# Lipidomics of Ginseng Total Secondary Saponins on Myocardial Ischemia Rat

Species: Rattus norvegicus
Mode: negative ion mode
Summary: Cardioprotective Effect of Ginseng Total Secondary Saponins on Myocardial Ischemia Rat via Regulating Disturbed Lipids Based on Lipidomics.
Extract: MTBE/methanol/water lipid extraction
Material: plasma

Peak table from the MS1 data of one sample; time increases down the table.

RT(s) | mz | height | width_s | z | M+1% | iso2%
1024 | 997.858 | 3.8e3 | 11 | - | - | -
1024 | 941.639 | 1.9e3 | 17 | - | - | -
1026 | 1097.926 | 2.9e3 | 12 | 1 | 73 | -
1026 | 819.552 | 2.0e3 | 23 | - | - | -
1027 | 983.879 | 2.0e3 | 7 | - | - | -
1027 | 725.510 | 2.0e3 | 16 | - | - | -
1027 | 858.681 | 1.1e3 | 4 | - | - | -
1028 | 601.394 | 2.9e3 | 19 | - | - | -
1028 | 828.581 | 1.3e3 | 14 | - | - | -
1033 | 717.478 | 1.9e3 | 11 | - | - | -
1036 | 847.583 | 1.2e3 | 10 | - | - | -
1037 | 918.853 | 1.6e3 | 7 | - | - | -
1039 | 713.457 | 1.9e3 | 9 | - | - | -
1039 | 826.537 | 1.5e3 | 37 | - | - | -
1040 | 858.680 | 1.8e3 | 27 | - | - | -
1041 | 966.664 | 1.8e3 | 34 | - | - | -
1042 | 956.868 | 2.0e3 | 7 | - | - | -
1044 | 994.884 | 5.1e3 | 10 | 1 | 68 | -
1045 | 894.550 | 1.6e3 | 4 | - | - | -
1047 | 804.579 | 2.4e3 | 24 | - | - | -
1047 | 1111.939 | 2.0e3 | 10 | - | - | -
1047 | 836.568 | 1.1e3 | 11 | - | - | -
1048 | 791.492 | 1.7e3 | 46 | - | - | -
1048 | 984.853 | 1.1e3 | 5 | - | - | -
1050 | 904.577 | 2.0e3 | 30 | - | - | -
1051 | 713.459 | 1.5e3 | 20 | - | - | -
1052 | 855.582 | 1.7e3 | 11 | - | - | -
1055 | 894.549 | 1.9e3 | 10 | - | - | -
1059 | 805.582 | 1.2e3 | 9 | - | - | -
1063 | 941.639 | 1.7e3 | 25 | - | - | -
1064 | 736.481 | 1.7e3 | 12 | - | - | -
1065 | 791.491 | 2.0e3 | 11 | - | - | -
1065 | 804.566 | 1.6e3 | 11 | - | - | -
1066 | 828.581 | 1.3e3 | 35 | - | - | -
1067 | 713.441 | 1.3e3 | 22 | - | - | -
1068 | 792.533 | 2.0e3 | 9 | - | - | -
1068 | 830.562 | 1.9e3 | 19 | - | - | -
1070 | 1125.957 | 5.1e3 | 9 | 1 | 68 | -
1070 | 678.502 | 1.7e3 | 12 | - | - | -
1070 | 855.581 | 1.1e3 | 11 | - | - | -
1072 | 819.552 | 1.6e3 | 16 | - | - | -
1076 | 820.566 | 2.1e3 | 13 | - | - | -
1077 | 713.459 | 1.3e3 | 9 | - | - | -
1078 | 805.411 | 1.6e3 | 33 | - | - | -
1079 | 627.410 | 3.6e3 | 52 | - | - | -
1079 | 886.554 | 1.4e3 | 10 | - | - | -
1083 | 898.581 | 2.2e3 | 16 | - | - | -
1088 | 894.549 | 1.9e3 | 9 | - | - | -
1089 | 870.549 | 1.7e3 | 12 | - | - | -
1090 | 413.279 | 1.6e3 | 48 | - | - | -
1090 | 804.580 | 1.6e3 | 19 | - | - | -
1095 | 742.500 | 3.5e3 | 9 | - | - | -
1095 | 898.579 | 2.1e3 | 11 | - | - | -
1095 | 826.534 | 1.0e3 | 13 | - | - | -
1096 | 828.570 | 3.6e3 | 20 | - | - | -
1097 | 941.639 | 2.0e3 | 15 | - | - | -
1097 | 713.457 | 1.5e3 | 16 | - | - | -
1099 | 855.582 | 1.7e3 | 31 | - | - | -
1100 | 966.664 | 1.7e3 | 11 | - | - | -
1102 | 628.413 | 1.5e3 | 7 | - | - | -
1105 | 804.579 | 2.2e3 | 24 | - | - | -
1106 | 878.593 | 2.1e3 | 21 | - | - | -
1108 | 792.533 | 1.6e3 | 12 | - | - | -
1108 | 830.563 | 1.6e3 | 58 | - | - | -
1112 | 717.478 | 1.7e3 | 9 | - | - | -
1117 | 870.549 | 2.2e3 | 16 | - | - | -
1118 | 713.458 | 1.8e3 | 21 | - | - | -
1122 | 941.639 | 2.3e3 | 13 | - | - | -
1126 | 602.388 | 1.7e3 | 32 | - | - | -
1131 | 966.664 | 1.5e3 | 8 | - | - | -
1132 | 828.570 | 2.6e3 | 13 | - | - | -
1132 | 894.548 | 1.8e3 | 17 | - | - | -
1134 | 836.568 | 1.4e3 | 9 | - | - | -
1137 | 736.481 | 1.8e3 | 30 | - | - | -
1137 | 859.692 | 1.6e3 | 19 | - | - | -
1142 | 805.411 | 2.5e3 | 22 | - | - | -
1142 | 826.600 | 1.1e3 | 7 | - | - | -
1144 | 792.532 | 1.5e3 | 24 | - | - | -
1144 | 678.501 | 1.2e3 | 15 | - | - | -
1147 | 858.680 | 1.8e3 | 23 | - | - | -
1148 | 851.565 | 2.0e3 | 12 | - | - | -
1148 | 628.413 | 1.6e3 | 9 | - | - | -
1154 | 713.458 | 1.5e3 | 34 | - | - | -
1157 | 717.478 | 2.0e3 | 25 | - | - | -
1157 | 859.694 | 1.9e3 | 16 | - | - | -
1158 | 610.419 | 1.9e3 | 5 | - | - | -
1162 | 601.394 | 2.1e3 | 15 | - | - | -
1165 | 940.648 | 3.5e3 | 36 | - | - | -
1172 | 941.641 | 2.3e3 | 9 | - | - | -
1177 | 628.413 | 1.3e3 | 10 | - | - | -
1180 | 804.579 | 1.7e3 | 8 | - | - | -
1182 | 830.562 | 1.6e3 | 28 | - | - | -
1185 | 717.478 | 1.7e3 | 14 | - | - | -
1188 | 791.491 | 2.3e3 | 26 | - | - | -
1189 | 790.584 | 1.4e3 | 7 | - | - | -
1190 | 855.583 | 2.3e3 | 11 | - | - | -
1191 | 885.551 | 2.3e3 | 13 | - | - | -
1191 | 713.457 | 1.7e3 | 33 | - | - | -
1192 | 966.663 | 1.8e3 | 11 | - | - | -
1196 | 725.510 | 2.2e3 | 30 | - | - | -
